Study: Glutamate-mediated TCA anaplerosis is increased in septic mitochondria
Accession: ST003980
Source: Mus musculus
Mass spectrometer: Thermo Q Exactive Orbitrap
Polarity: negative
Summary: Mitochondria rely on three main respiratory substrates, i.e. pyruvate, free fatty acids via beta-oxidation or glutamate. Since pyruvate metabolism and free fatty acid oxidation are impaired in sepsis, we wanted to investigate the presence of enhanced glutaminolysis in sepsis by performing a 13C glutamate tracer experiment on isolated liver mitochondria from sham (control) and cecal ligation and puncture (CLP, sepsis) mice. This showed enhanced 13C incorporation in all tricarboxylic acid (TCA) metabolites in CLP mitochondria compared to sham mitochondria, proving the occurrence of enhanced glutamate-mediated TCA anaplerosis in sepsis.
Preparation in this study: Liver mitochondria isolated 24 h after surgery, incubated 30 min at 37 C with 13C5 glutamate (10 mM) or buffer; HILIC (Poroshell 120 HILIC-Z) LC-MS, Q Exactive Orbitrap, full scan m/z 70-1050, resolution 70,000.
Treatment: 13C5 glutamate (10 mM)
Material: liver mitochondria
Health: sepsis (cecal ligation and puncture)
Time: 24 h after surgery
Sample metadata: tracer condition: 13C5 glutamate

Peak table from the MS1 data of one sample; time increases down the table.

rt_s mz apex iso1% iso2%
968 176.101 3.5e5 10 -
968 119.035 2.4e5 - -
972 119.035 2.6e5 - -
973 366.147 3.0e5 23 -
974 87.045 4.7e6 - -
974 261.056 2.1e5 - -
977 143.035 2.1e5 - -
979 227.091 2.7e6 11 -
979 309.094 3.6e5 14 -
981 73.030 8.7e5 - -
983 103.040 4.8e6 - -
983 173.010 1.0e6 6 -
983 85.030 2.7e5 - -
984 129.020 5.3e5 5 -
984 119.035 3.0e5 - -
986 191.020 3.5e6 - -
986 111.009 5.1e5 5 -
987 192.024 2.3e5 - -
988 302.152 3.3e5 18 -
988 138.020 2.8e5 - -
988 143.035 2.7e5 - -
989 243.136 1.1e6 13 -
989 119.035 2.4e5 - -
992 87.045 4.8e6 - -
996 286.240 4.7e6 17 -
996 157.087 4.9e5 10 -
998 300.194 5.0e5 17 -
998 314.210 2.9e5 - -
998 373.190 2.0e5 - -
998 368.243 3.3e5 18 -
998 119.035 2.4e5 - -
1002 327.136 1.8e6 18 2
1002 409.140 2.0e5 - -
1005 103.040 3.4e6 - -
1008 145.087 2.3e6 - -
1010 145.087 2.4e6 - -
1011 103.040 4.4e6 - -
1014 191.020 7.4e5 - -
1015 159.103 3.1e6 - -
1017 129.056 4.5e5 8 -
1018 87.045 4.7e6 - -
1019 103.040 4.0e6 - -
1020 119.035 2.4e5 - -
1022 121.030 2.1e6 7 -
1022 103.040 3.4e6 - -
1022 155.072 4.6e5 - -
1023 103.040 4.0e6 - -
1023 111.082 1.0e6 8 -
1024 87.045 4.9e6 - -
1025 145.087 2.1e6 - -
1025 172.098 8.7e5 9 -
1025 127.077 2.9e5 10 -
1027 300.194 2.1e5 16 -
1028 103.040 4.1e6 - -
1030 87.045 4.6e6 - -
1031 103.040 3.8e6 - -
1034 325.176 6.3e5 - -
1036 119.035 2.9e5 - -
1037 334.124 2.9e5 18 -
1038 320.163 2.8e5 19 -
1039 103.040 3.1e6 - -
1041 385.247 2.6e5 - -
1044 103.040 3.8e6 - -
1044 145.087 2.0e6 - -
1046 103.040 3.7e6 - -
1051 244.176 1.4e6 - -
1052 103.040 3.8e6 - -
1052 173.082 5.9e5 - -
1054 103.040 3.7e6 - -
1054 75.009 7.9e5 - -
1060 103.040 3.7e6 - -
1062 160.106 4.3e6 - -
1063 159.098 2.0e5 - -
1064 159.099 3.7e5 - -
1065 288.183 2.5e5 20 -
1066 116.929 4.2e5 - -
1068 145.087 1.1e6 - -
1068 323.110 9.6e5 14 -
1069 159.100 7.3e5 - -
1069 89.025 6.4e5 - -
1069 159.107 6.0e5 - -
1069 115.921 4.8e5 - -
1071 285.133 2.7e5 16 -
1072 75.009 7.3e5 - -
1072 103.040 3.4e6 - -
1073 159.107 6.2e5 - -
1073 119.035 2.2e5 - -
1073 115.921 4.7e5 - -
1076 127.015 8.5e5 - -
1079 103.040 3.3e6 - -
1079 75.009 7.1e5 - -
1079 119.035 2.3e5 - -
1080 116.929 4.1e5 - -
1083 103.040 3.1e6 - -
1083 295.113 9.5e5 16 6
1083 115.921 5.5e5 - -
1086 127.015 8.5e5 - -
1086 75.009 7.5e5 - -
1087 116.929 3.7e5 - -
1087 319.214 7.4e5 17 -
1088 341.196 2.7e6 20 2
1088 286.240 2.5e6 18 -
1089 423.199 4.4e5 - -
1089 89.025 5.6e5 - -
1091 159.108 2.3e5 - -
1092 145.087 2.1e6 - -
1092 89.025 5.8e5 - -
1093 115.921 4.7e5 - -
1094 103.040 3.4e6 - -
1094 119.035 2.4e5 - -
1097 145.087 3.7e6 - -
1097 115.921 4.7e5 - -
1100 75.009 7.7e5 - -
1101 103.040 3.8e6 - -
1103 75.009 6.9e5 - -
1106 75.009 6.8e5 - -
1110 172.992 2.8e5 - -
1113 295.113 7.6e5 15 5
1113 344.220 3.0e5 20 -
1113 119.035 2.2e5 - -
1114 103.040 3.1e6 - -
1114 174.060 2.4e5 - -
1116 316.168 5.2e5 17 -
1116 119.035 2.3e5 - -
1118 73.030 5.1e5 - -
1119 227.091 8.3e5 11 -
1123 263.141 2.3e6 14 1
1125 324.115 2.9e5 - -
1126 165.020 1.2e6 10 -
1128 103.040 4.2e6 - -
1128 121.030 1.1e6 - -
1129 144.067 4.1e5 8 -
1132 119.035 2.6e5 - -
1135 372.215 4.6e5 17 -
1135 344.220 2.5e5 20 -
1136 103.040 4.6e6 - -
1136 399.263 3.3e5 25 -
1137 371.231 2.5e5 21 -
1138 142.124 5.5e5 - -
1138 119.035 2.8e5 - -
1143 394.248 3.4e5 19 -
1145 362.210 2.3e5 - -
1147 150.002 5.7e5 - -
1149 174.114 5.0e5 - -
1149 119.035 2.8e5 - -
1150 359.160 1.3e6 17 -
1150 441.164 2.4e5 15 -
1151 316.168 1.4e6 19 -
1152 354.241 2.5e5 19 -
1156 328.225 2.0e5 - -
1157 358.236 2.5e5 - -
1158 342.241 9.1e5 19 -
1160 378.205 2.9e5 22 -
1160 131.072 2.5e5 - -
1161 175.098 2.9e6 8 -
1161 119.035 3.0e5 - -
1161 89.025 9.0e5 - -
1161 75.009 8.5e5 - -
1161 105.038 7.0e5 - -
1163 374.213 4.0e5 19 -
1163 241.193 3.3e5 20 -
1163 345.277 2.7e5 - -
1163 113.022 6.2e5 - -
1163 181.010 3.5e5 - -
1163 227.177 3.5e5 13 -
1163 285.256 2.1e5 17 -
1163 99.007 2.1e5 - -
1164 110.976 1.7e6 - -
1164 415.319 3.0e5 25 -
1164 356.257 2.5e5 - -
1164 246.982 2.5e5 - -
1166 345.017 6.0e5 12 -
1166 263.014 5.6e5 8 -
1166 441.164 2.2e5 25 -
1167 223.021 3.1e6 7 1
1167 291.009 2.1e5 - -
1167 283.030 3.0e6 11 12
1167 305.024 2.1e6 - -
1167 127.002 1.5e6 - -
1167 365.033 1.4e6 10 -
1167 202.027 1.4e6 6 -
1167 387.028 1.1e6 12 -
1167 447.037 6.3e5 17 13
1167 350.152 4.0e5 24 -
1167 383.119 2.9e5 - -
1167 159.067 2.9e5 - -
1167 156.991 2.8e5 - -
1167 469.031 2.4e5 - -
1167 209.005 2.2e5 - -
1167 241.070 2.1e5 - -
1168 187.011 4.9e5 13 -
1168 143.022 2.2e5 - -
1169 311.061 2.2e5 - -
1170 229.058 3.5e5 - -
1170 185.031 2.4e5 - -
1170 269.014 2.3e5 - -
1170 220.997 2.7e5 - -
1171 103.040 4.6e6 - -
1171 111.082 1.1e6 8 -
1171 237.075 5.4e5 - -
